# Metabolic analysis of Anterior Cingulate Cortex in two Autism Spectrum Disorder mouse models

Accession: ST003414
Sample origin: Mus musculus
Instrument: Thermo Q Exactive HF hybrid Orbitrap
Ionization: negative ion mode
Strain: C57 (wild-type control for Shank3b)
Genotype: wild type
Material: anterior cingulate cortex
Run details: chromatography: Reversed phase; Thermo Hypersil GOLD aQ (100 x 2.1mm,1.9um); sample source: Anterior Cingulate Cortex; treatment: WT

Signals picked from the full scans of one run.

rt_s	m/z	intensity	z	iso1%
567	116.9313	1.1e5	-	-
567	115.8990	2.2e5	-	-
568	1233.6302	1.5e5	-	-
568	1233.3797	2.4e5	-	-
568	115.9425	2.1e5	1	13
568	115.8973	1.9e5	-	-
568	116.9506	1.4e5	-	-
568	236.0364	1.3e5	-	-
568	116.9325	1.2e5	-	-
569	115.9438	2.3e5	-	-
569	236.0410	1.6e5	-	-
569	116.9519	1.6e5	-	-
569	383.9414	1.7e5	-	-
569	235.9122	1.1e5	-	-
570	116.9069	1.6e5	-	-
570	235.9879	1.2e5	-	-
571	236.0366	1.4e5	-	-
571	235.9074	1.5e5	-	-
572	384.9391	1.5e5	-	-
573	116.9527	1.5e5	-	-
573	115.8994	2.3e5	-	-
573	115.9447	1.7e5	-	-
573	316.7797	1.4e5	-	-
575	235.9088	1.5e5	-	-
576	1134.0524	1.7e5	-	-
577	763.4690	1.2e5	-	-
577	907.0401	1.0e5	-	-
577	790.4855	1.5e5	-	-
578	885.5053	2.5e5	-	-
578	851.3695	2.4e5	-	-
578	851.5253	2.0e5	-	-
578	962.6809	1.8e5	-	-
578	922.5271	2.5e5	-	-
578	962.7664	1.5e5	-	-
578	962.8118	1.4e5	-	-
578	1133.8009	1.4e5	1	64
578	885.6242	3.2e5	-	-
578	922.4422	2.0e5	-	-
578	1134.5525	1.2e5	-	-
578	1054.4594	1.1e5	-	-
